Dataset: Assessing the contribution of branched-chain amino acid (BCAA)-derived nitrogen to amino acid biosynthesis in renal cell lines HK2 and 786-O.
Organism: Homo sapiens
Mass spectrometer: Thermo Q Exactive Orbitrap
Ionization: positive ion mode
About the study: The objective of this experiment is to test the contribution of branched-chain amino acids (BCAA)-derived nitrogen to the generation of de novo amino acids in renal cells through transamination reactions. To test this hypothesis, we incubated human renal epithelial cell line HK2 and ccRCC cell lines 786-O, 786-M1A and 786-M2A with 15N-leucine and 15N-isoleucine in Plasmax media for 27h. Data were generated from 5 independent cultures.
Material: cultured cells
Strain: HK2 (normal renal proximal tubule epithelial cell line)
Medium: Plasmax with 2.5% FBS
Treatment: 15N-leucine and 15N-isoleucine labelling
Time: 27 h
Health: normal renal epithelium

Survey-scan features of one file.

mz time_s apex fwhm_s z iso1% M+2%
138.055 160 9.9e4 9 - - -
258.169 160 9.9e4 5 - - -
216.066 162 5.5e5 35 - - -
250.050 162 3.2e5 41 - - -
126.066 162 1.5e5 6 - - -
143.081 162 1.2e5 54 - - -
261.159 162 1.2e5 13 - - -
173.092 162 1.0e5 12 - - -
138.066 163 1.6e5 40 - - -
193.094 163 1.1e5 17 - - -
275.102 163 1.1e5 9 - - -
208.117 165 2.7e5 31 - - -
128.070 165 2.0e5 23 - - -
160.096 165 1.9e5 34 - - -
614.481 165 1.1e5 9 - - -
193.044 165 1.1e5 4 - - -
90.054 167 1.6e5 12 - - -
116.107 167 1.0e5 17 - - -
98.984 168 6.1e5 8 - - -
244.153 168 1.7e5 12 - - -
95.060 168 1.0e5 43 - - -
304.284 168 9.7e4 11 - - -
220.108 169 5.1e5 17 - - -
220.084 169 4.2e5 13 - - -
220.154 169 2.9e5 12 - - -
220.205 169 1.8e5 16 - - -
214.099 169 1.4e5 48 - - -
200.200 169 1.2e5 14 - - -
212.105 169 1.2e5 26 - - -
220.128 171 6.9e5 16 - - -
220.132 171 3.6e5 16 - - -
90.055 171 2.4e5 13 - - -
232.169 171 2.3e5 13 - - -
176.091 171 1.8e5 66 - - -
220.141 171 1.7e5 12 - - -
85.027 171 1.7e5 5 - - -
164.091 171 1.6e5 11 - - -
220.030 171 1.6e5 11 - - -
91.053 171 1.4e5 16 - - -
159.062 171 1.4e5 10 - - -
157.169 172 6.0e5 97 - - -
233.151 172 3.9e5 12 - - -
453.186 172 3.1e5 16 - - -
243.096 172 1.2e5 14 - - -
254.993 172 1.2e5 41 - - -
429.216 172 1.1e5 13 - - -
206.102 172 1.0e5 20 - - -
324.090 173 8.0e5 14 - - -
184.096 173 7.2e5 16 - - -
221.115 173 3.9e5 14 - - -
461.209 173 3.2e5 11 - - -
246.113 173 3.1e5 16 - - -
346.072 173 2.3e5 14 - - -
173.080 173 2.3e5 19 - - -
323.094 173 1.9e5 17 - - -
241.202 173 1.8e5 23 - - -
323.180 173 1.4e5 13 - - -
304.073 173 1.4e5 17 - - -
88.021 173 1.3e5 17 - - -
98.023 173 1.2e5 12 - - -
370.044 173 9.9e4 14 - - -
483.407 173 9.5e4 43 - - -
98.984 175 6.4e5 16 - - -
258.073 175 4.6e5 16 - - -
309.325 175 3.3e5 22 - - -
264.081 175 2.4e5 18 - - -
245.112 175 1.3e5 8 - - -
129.138 175 1.2e5 14 - - -
220.148 176 2.5e5 14 - - -
220.027 176 2.0e5 9 - - -
122.081 176 1.1e5 27 - - -
274.164 177 4.0e5 13 1 21 -
220.169 177 1.2e5 37 - - -
111.055 177 9.8e4 31 - - -
146.165 179 7.8e5 49 1 12 -
132.065 179 3.2e5 19 - - -
101.115 179 1.1e5 41 - - -
145.979 179 1.0e5 10 - - -
212.084 180 1.2e5 23 - - -
306.253 180 1.1e5 22 - - -
254.159 181 2.8e5 16 - - -
142.086 181 2.2e5 22 - - -
348.325 181 1.9e5 25 - - -
350.986 181 1.1e5 34 - - -
196.096 181 1.0e5 10 - - -
171.076 183 2.8e5 23 - - -
100.112 184 1.2e6 36 - - -
198.087 184 7.7e5 17 - - -
182.102 184 4.9e5 14 - - -
267.076 184 4.5e5 16 - - -
187.057 184 3.6e5 18 - - -
227.084 184 1.4e5 14 - - -
234.917 185 3.4e5 54 - - -
139.050 185 1.4e5 21 - - -
103.086 185 1.1e5 25 - - -
165.075 186 4.6e5 17 - - -
172.133 186 4.3e5 13 - - -
309.202 186 2.9e5 31 - - -
274.909 186 1.9e5 31 - - -
269.100 188 3.3e5 13 - - -
156.065 188 1.3e5 21 - - -
223.096 188 1.1e5 43 - - -
98.984 189 6.2e5 14 - - -
112.050 190 1.3e5 18 - - -
139.017 192 4.7e5 100 - - -
281.294 193 3.0e5 32 1 23 -
277.198 193 9.7e4 31 - - -
114.055 194 5.0e5 8 - - -
120.065 194 1.0e5 17 - - -
169.033 195 2.2e5 9 - - -
345.086 197 2.9e5 19 - - -
125.107 197 1.4e5 44 - - -
202.921 197 9.7e4 26 - - -
230.138 198 1.2e5 19 - - -
226.068 198 1.0e5 9 - - -
115.123 198 9.6e4 39 - - -
179.127 198 9.5e4 68 - - -
128.953 199 1.3e6 57 - - -
114.054 199 6.7e5 15 - - -
96.044 199 3.3e5 13 - - -
137.058 199 3.3e5 10 - - -
260.148 199 1.1e5 18 - - -
186.076 199 1.1e5 9 - - -
144.927 199 1.0e5 32 - - -
137.079 199 1.0e5 28 - - -
126.066 202 1.2e5 14 - - -
138.054 202 1.1e5 15 - - -
141.065 203 5.7e5 22 - - -
114.059 203 3.8e5 11 - - -
180.044 203 1.9e5 88 - - -
115.072 203 1.8e5 14 - - -
244.263 203 1.3e5 22 - - -
219.012 203 1.1e5 5 - - -
100.112 204 1.1e6 17 - - -
114.078 204 8.5e5 4 - - -
152.022 204 4.1e5 15 - - -
168.945 204 2.2e5 46 - - -
242.157 204 2.2e5 51 - - -
158.096 204 1.0e5 62 - - -
228.121 206 4.0e5 11 - - -
352.197 206 3.8e5 17 1 25 -
440.065 206 2.5e5 14 - - -
442.062 206 2.3e5 14 - - -
105.953 206 1.5e5 115 - - -
388.226 206 1.4e5 43 - - -
144.101 206 1.3e5 15 - - -
158.030 206 1.2e5 10 - - -
401.311 206 1.1e5 9 - - -
85.028 206 1.1e5 9 - - -
84.044 207 1.2e6 40 - - -
177.074 207 6.6e5 18 - - -
325.153 207 4.2e5 22 - - -
217.014 207 2.9e5 13 - - -
86.071 207 2.6e5 14 - - -
289.046 207 1.8e5 9 - - -
85.027 207 1.4e5 10 - - -
219.136 207 1.3e5 15 - - -
527.433 207 9.8e4 8 - - -
155.092 208 2.5e5 14 - - -
170.096 208 1.1e5 45 - - -
333.175 208 1.0e5 10 - - -
114.078 209 6.1e5 11 - - -
114.099 209 4.5e5 15 - - -
114.074 209 2.1e5 15 - - -
114.050 209 2.0e5 11 - - -
210.122 209 1.9e5 8 - - -
114.083 209 1.7e5 11 - - -
137.045 209 1.5e5 24 - - -
395.355 209 1.1e5 8 - - -
229.154 211 3.0e5 17 - - -
115.086 211 1.6e5 15 - - -
158.117 211 1.5e5 15 - - -
155.106 211 1.2e5 6 - - -
215.163 211 1.1e5 49 - - -
208.063 211 1.1e5 9 - - -
137.068 212 2.0e5 9 - - -
142.116 212 1.2e5 38 - - -
111.116 213 1.1e6 65 - - -
106.086 213 2.7e5 17 - - -
138.091 213 1.1e5 9 - - -
302.131 213 1.0e5 6 - - -
307.142 213 1.0e5 13 - - -
210.122 215 2.0e5 9 - - -
131.048 215 2.0e5 6 - - -
288.110 215 1.9e5 10 - - -
320.294 215 1.6e5 23 - - -
300.289 215 1.3e5 17 - - -
217.056 215 1.1e5 13 - - -
166.077 216 2.7e5 8 - - -
214.098 216 1.7e5 23 - - -
158.092 216 1.5e5 16 - - -
144.138 216 1.5e5 26 - - -
120.076 216 1.2e5 6 - - -
76.039 216 9.8e4 21 - - -
141.113 217 1.1e6 41 - - -
276.180 217 6.9e5 17 1 16 -
98.984 217 6.4e5 11 - - -
118.049 217 3.9e5 19 - - -
144.080 217 3.1e5 14 - - -
149.059 217 2.7e5 14 - - -
